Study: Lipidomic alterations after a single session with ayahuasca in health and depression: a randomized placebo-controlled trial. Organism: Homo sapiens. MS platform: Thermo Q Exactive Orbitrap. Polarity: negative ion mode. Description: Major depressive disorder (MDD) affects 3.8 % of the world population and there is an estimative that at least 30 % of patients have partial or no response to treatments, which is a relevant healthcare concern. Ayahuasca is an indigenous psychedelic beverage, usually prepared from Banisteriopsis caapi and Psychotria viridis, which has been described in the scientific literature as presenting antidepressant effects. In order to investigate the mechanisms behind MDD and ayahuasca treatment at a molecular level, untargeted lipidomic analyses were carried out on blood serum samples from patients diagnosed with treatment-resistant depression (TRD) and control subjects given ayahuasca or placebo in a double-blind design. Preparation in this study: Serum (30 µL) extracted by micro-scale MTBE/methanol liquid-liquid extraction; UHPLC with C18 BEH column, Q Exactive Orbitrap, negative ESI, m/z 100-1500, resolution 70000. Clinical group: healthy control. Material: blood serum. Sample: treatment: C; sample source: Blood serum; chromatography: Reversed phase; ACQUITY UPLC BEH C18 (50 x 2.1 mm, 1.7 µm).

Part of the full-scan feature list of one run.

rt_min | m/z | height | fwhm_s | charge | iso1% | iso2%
12.71 | 361.0119 | 2.2e5 | 9 | - | - | -
12.71 | 424.1796 | 2.1e5 | 6 | - | - | -
12.72 | 325.1421 | 2.9e5 | 52 | - | - | -
12.72 | 487.2904 | 2.5e5 | 10 | - | - | -
12.72 | 487.2544 | 2.3e5 | 18 | - | - | -
12.72 | 247.1186 | 2.1e5 | 11 | - | - | -
12.73 | 380.1567 | 2.5e5 | 6 | - | - | -
12.73 | 353.2156 | 1.9e5 | 14 | - | - | -
12.74 | 302.9991 | 2.1e5 | 4 | - | - | -
12.74 | 523.0205 | 1.9e5 | 6 | - | - | -
12.74 | 381.2044 | 1.6e5 | 5 | - | - | -
12.74 | 328.1681 | 1.4e5 | 5 | - | - | -
12.75 | 423.1792 | 3.5e5 | 80 | - | - | -
12.75 | 367.1527 | 3.0e5 | 83 | - | - | -
12.75 | 144.1110 | 1.7e5 | 15 | - | - | -
12.77 | 320.1097 | 2.3e5 | 12 | - | - | -
12.77 | 341.1601 | 2.3e5 | 11 | - | - | -
12.77 | 369.2645 | 1.6e5 | 6 | - | - | -
12.78 | 363.1217 | 2.1e5 | 16 | - | - | -
12.78 | 253.1437 | 2.0e5 | 7 | - | - | -
12.78 | 425.1948 | 2.0e5 | 10 | - | - | -
12.78 | 126.9051 | 1.9e5 | 11 | - | - | -
12.78 | 137.0608 | 1.9e5 | 7 | - | - | -
12.78 | 359.2441 | 1.7e5 | 8 | - | - | -
12.78 | 151.0763 | 1.6e5 | 6 | - | - | -
12.79 | 195.1026 | 2.6e5 | 9 | - | - | -
12.79 | 297.1346 | 2.5e5 | 25 | - | - | -
12.79 | 552.2660 | 1.8e5 | 4 | - | - | -
12.80 | 156.9809 | 4.6e5 | 91 | - | - | -
12.80 | 425.2758 | 2.6e5 | 22 | - | - | -
12.80 | 385.2232 | 2.4e5 | 21 | - | - | -
12.80 | 549.5248 | 1.7e5 | 7 | - | - | -
12.80 | 167.0714 | 1.5e5 | 4 | - | - | -
12.82 | 411.1790 | 3.6e5 | 41 | - | - | -
12.82 | 317.1241 | 2.2e5 | 11 | - | - | -
12.82 | 369.1682 | 1.9e5 | 18 | - | - | -
12.82 | 469.1578 | 1.8e5 | 10 | - | - | -
12.83 | 255.0876 | 3.2e5 | 66 | - | - | -
12.83 | 150.0018 | 2.2e5 | 14 | - | - | -
12.83 | 288.0309 | 2.0e5 | 9 | - | - | -
12.84 | 295.0953 | 3.3e5 | 71 | - | - | -
12.84 | 253.0847 | 2.1e5 | 7 | - | - | -
12.84 | 203.0926 | 2.1e5 | 14 | - | - | -
12.85 | 410.1622 | 4.2e5 | 49 | - | - | -
12.86 | 381.1683 | 3.4e5 | 51 | - | - | -
12.86 | 392.1563 | 2.6e5 | 26 | - | - | -
12.86 | 387.1659 | 2.4e5 | 11 | - | - | -
12.86 | 415.1740 | 2.1e5 | 15 | - | - | -
12.86 | 267.1240 | 1.7e5 | 12 | - | - | -
12.88 | 260.9463 | 4.5e5 | 14 | - | - | -
12.88 | 279.1005 | 2.9e5 | 29 | - | - | -
12.88 | 380.1567 | 2.1e5 | 5 | - | - | -
12.88 | 483.1730 | 1.6e5 | 9 | - | - | -
12.89 | 159.9788 | 3.5e5 | 32 | - | - | -
12.89 | 353.1734 | 2.8e5 | 60 | - | - | -
12.89 | 329.1970 | 2.3e5 | 14 | - | - | -
12.89 | 453.2261 | 2.2e5 | 7 | - | - | -
12.89 | 328.1684 | 2.2e5 | 6 | - | - | -
12.89 | 517.3007 | 2.1e5 | 6 | - | - | -
12.89 | 455.2053 | 2.0e5 | 7 | - | - | -
12.89 | 495.4418 | 1.9e5 | 16 | - | - | -
12.89 | 214.1530 | 1.8e5 | 6 | - | - | -
12.90 | 409.1634 | 4.2e5 | 95 | - | - | -
12.90 | 395.1475 | 2.7e5 | 21 | - | - | -
12.91 | 307.0955 | 4.1e5 | 41 | - | - | -
12.91 | 113.9262 | 3.3e5 | 90 | - | - | -
12.91 | 323.1265 | 3.1e5 | 26 | - | - | -
12.91 | 478.2292 | 2.8e5 | 19 | - | - | -
12.91 | 325.2006 | 2.4e5 | 11 | - | - | -
12.91 | 424.1795 | 2.3e5 | 11 | - | - | -
12.91 | 494.2241 | 2.3e5 | 8 | - | - | -
12.91 | 459.9698 | 2.2e5 | 7 | - | - | -
12.91 | 422.2043 | 2.2e5 | 11 | - | - | -
12.91 | 355.1528 | 2.2e5 | 28 | - | - | -
12.91 | 409.3320 | 2.1e5 | 13 | - | - | -
12.91 | 411.1613 | 2.1e5 | 7 | - | - | -
12.91 | 425.1947 | 2.0e5 | 8 | - | - | -
12.91 | 280.0403 | 2.0e5 | 8 | - | - | -
12.91 | 517.2644 | 1.7e5 | 9 | - | - | -
12.92 | 436.1822 | 3.5e5 | 30 | - | - | -
12.92 | 171.0663 | 3.2e5 | 115 | - | - | -
12.92 | 377.1729 | 2.1e5 | 6 | - | - | -
12.92 | 269.1031 | 2.1e5 | 6 | - | - | -
12.92 | 317.1241 | 1.9e5 | 4 | - | - | -
12.92 | 361.9894 | 1.7e5 | 18 | - | - | -
12.93 | 451.2105 | 4.0e5 | 62 | - | - | -
12.93 | 230.9147 | 3.0e5 | 13 | - | - | -
12.93 | 397.1995 | 2.5e5 | 22 | - | - | -
12.93 | 293.1163 | 1.8e5 | 16 | - | - | -
12.93 | 482.2239 | 1.8e5 | 4 | - | - | -
12.94 | 349.1421 | 3.9e5 | 37 | - | - | -
12.94 | 355.1118 | 2.3e5 | 12 | - | - | -
12.94 | 561.2882 | 2.3e5 | 15 | - | - | -
12.96 | 108.9965 | 3.4e5 | 55 | - | - | -
12.96 | 397.1618 | 3.3e5 | 39 | - | - | -
12.96 | 335.1266 | 2.8e5 | 73 | - | - | -
12.96 | 283.1188 | 2.6e5 | 4 | - | - | -
12.96 | 179.9555 | 2.6e5 | 19 | - | - | -
12.96 | 182.9500 | 2.2e5 | 24 | - | - | -
12.96 | 385.1873 | 2.1e5 | 25 | - | - | -
12.96 | 297.1108 | 1.7e5 | 11 | - | - | -
12.97 | 485.3067 | 4.5e5 | 30 | 1 | 41 | -
12.97 | 396.1462 | 3.9e5 | 63 | - | - | -
12.97 | 309.1111 | 3.6e5 | 38 | - | - | -
12.97 | 206.9746 | 3.1e5 | 19 | - | - | -
12.97 | 335.2357 | 2.4e5 | 13 | - | - | -
12.97 | 381.2045 | 2.0e5 | 6 | - | - | -
12.98 | 173.8856 | 3.8e5 | 18 | - | - | -
12.98 | 437.1949 | 2.9e5 | 29 | - | - | -
12.98 | 325.1059 | 2.3e5 | 11 | - | - | -
12.98 | 357.1321 | 1.7e5 | 4 | - | - | -
12.99 | 287.1138 | 4.3e5 | 133 | - | - | -
12.99 | 381.1321 | 2.4e5 | 26 | - | - | -
12.99 | 351.1578 | 2.2e5 | 28 | - | - | -
12.99 | 417.2493 | 1.9e5 | 3 | - | - | -
12.99 | 498.1706 | 1.6e5 | 6 | - | - | -
13.01 | 509.2521 | 2.6e5 | 34 | - | - | -
13.02 | 514.3043 | 4.1e5 | 28 | - | - | -
13.02 | 286.9691 | 2.0e5 | 10 | - | - | -
13.02 | 200.9047 | 1.9e5 | 14 | - | - | -
13.02 | 297.1346 | 1.9e5 | 9 | - | - | -
13.02 | 135.0452 | 1.6e5 | 6 | - | - | -
13.03 | 351.1216 | 4.0e5 | 36 | - | - | -
13.03 | 383.1435 | 3.9e5 | 48 | - | - | -
13.03 | 509.3534 | 2.6e5 | 19 | - | - | -
13.03 | 253.1438 | 2.4e5 | 6 | - | - | -
13.03 | 165.0668 | 2.4e5 | 14 | - | - | -
13.03 | 355.1528 | 2.1e5 | 12 | - | - | -
13.03 | 295.1314 | 2.0e5 | 15 | - | - | -
13.03 | 175.0012 | 1.9e5 | 8 | - | - | -
13.04 | 197.9302 | 3.7e5 | 23 | - | - | -
13.04 | 173.0041 | 3.7e5 | 28 | - | - | -
13.04 | 395.1660 | 2.3e5 | 11 | - | - | -
13.04 | 291.1450 | 2.1e5 | 12 | - | - | -
13.04 | 253.0847 | 1.8e5 | 8 | - | - | -
13.05 | 341.1370 | 3.5e5 | 98 | - | - | -
13.05 | 337.1422 | 3.2e5 | 62 | - | - | -
13.05 | 134.8947 | 2.3e5 | 11 | - | - | -
13.05 | 325.3111 | 2.2e5 | 6 | - | - | -
13.05 | 199.0611 | 2.0e5 | 5 | - | - | -
13.05 | 328.1683 | 1.9e5 | 6 | - | - | -
13.05 | 323.2205 | 1.7e5 | 8 | - | - | -
13.06 | 369.1274 | 4.0e5 | 36 | - | - | -
13.06 | 321.1112 | 3.2e5 | 58 | - | - | -
13.06 | 293.0799 | 2.9e5 | 23 | - | - | -
13.06 | 243.0873 | 2.9e5 | 113 | - | - | -
13.06 | 259.0823 | 2.2e5 | 23 | - | - | -
13.06 | 192.1395 | 2.0e5 | 6 | - | - | -
13.06 | 126.9050 | 1.8e5 | 6 | - | - | -
13.06 | 323.0904 | 1.6e5 | 6 | - | - | -
13.06 | 455.2066 | 1.5e5 | 4 | - | - | -
13.08 | 323.0210 | 2.7e5 | 25 | - | - | -
13.08 | 203.0926 | 2.6e5 | 16 | - | - | -
13.08 | 144.8696 | 2.5e5 | 15 | - | - | -
13.08 | 277.9363 | 2.3e5 | 18 | - | - | -
13.08 | 445.2577 | 2.1e5 | 6 | - | - | -
13.08 | 494.2242 | 1.9e5 | 7 | - | - | -
13.08 | 245.1757 | 1.7e5 | 3 | - | - | -
13.08 | 313.1916 | 1.6e5 | 6 | - | - | -
13.08 | 427.3065 | 1.6e5 | 11 | - | - | -
13.10 | 774.5437 | 2.4e5 | 12 | - | - | -
13.10 | 487.2898 | 1.9e5 | 8 | - | - | -
13.10 | 329.2334 | 1.9e5 | 5 | - | - | -
13.10 | 515.2826 | 1.8e5 | 6 | - | - | -
13.10 | 339.1211 | 1.8e5 | 4 | - | - | -
13.11 | 130.9922 | 4.1e5 | 9 | - | - | -
13.11 | 618.2983 | 4.0e5 | 19 | - | - | -
13.11 | 443.0454 | 3.2e5 | 20 | - | - | -
13.11 | 144.1110 | 2.3e5 | 9 | - | - | -
13.11 | 491.2458 | 2.3e5 | 11 | - | - | -
13.11 | 425.0532 | 1.9e5 | 11 | - | - | -
13.12 | 204.9937 | 4.0e5 | 25 | - | - | -
13.12 | 380.0325 | 3.4e5 | 28 | - | - | -
13.12 | 489.2477 | 2.7e5 | 18 | - | - | -
13.12 | 283.1184 | 2.2e5 | 7 | - | - | -
13.12 | 195.1028 | 1.6e5 | 5 | - | - | -
13.13 | 354.0137 | 2.8e5 | 24 | - | - | -
13.13 | 197.0820 | 2.4e5 | 20 | - | - | -
13.13 | 325.2009 | 2.2e5 | 5 | - | - | -
13.16 | 187.0612 | 2.6e5 | 43 | - | - | -
13.16 | 670.5736 | 2.5e5 | 8 | - | - | -
13.16 | 117.9287 | 2.4e5 | 10 | - | - | -
13.16 | 361.2232 | 2.2e5 | 11 | - | - | -
13.16 | 489.2700 | 2.0e5 | 14 | - | - | -
13.16 | 141.0533 | 2.0e5 | 19 | - | - | -
13.16 | 206.9945 | 1.9e5 | 11 | - | - | -
13.16 | 519.2410 | 1.9e5 | 3 | - | - | -
13.17 | 414.9232 | 4.4e5 | 15 | - | - | -
13.17 | 217.0134 | 4.2e5 | 16 | - | - | -
13.17 | 125.0431 | 3.2e5 | 25 | - | - | -
13.17 | 150.0560 | 2.3e5 | 6 | - | - | -
13.18 | 202.0293 | 4.8e5 | 7 | - | - | -
13.18 | 441.9424 | 3.2e5 | 14 | - | - | -
13.18 | 150.0018 | 3.1e5 | 20 | - | - | -
13.18 | 241.0710 | 3.0e5 | 40 | - | - | -
13.18 | 256.2002 | 2.6e5 | 6 | - | - | -
13.18 | 457.2445 | 1.9e5 | 11 | - | - | -
13.18 | 503.2862 | 1.9e5 | 6 | - | - | -
13.19 | 493.3384 | 4.4e5 | 25 | - | - | -
13.19 | 209.0671 | 3.9e5 | 27 | - | - | -
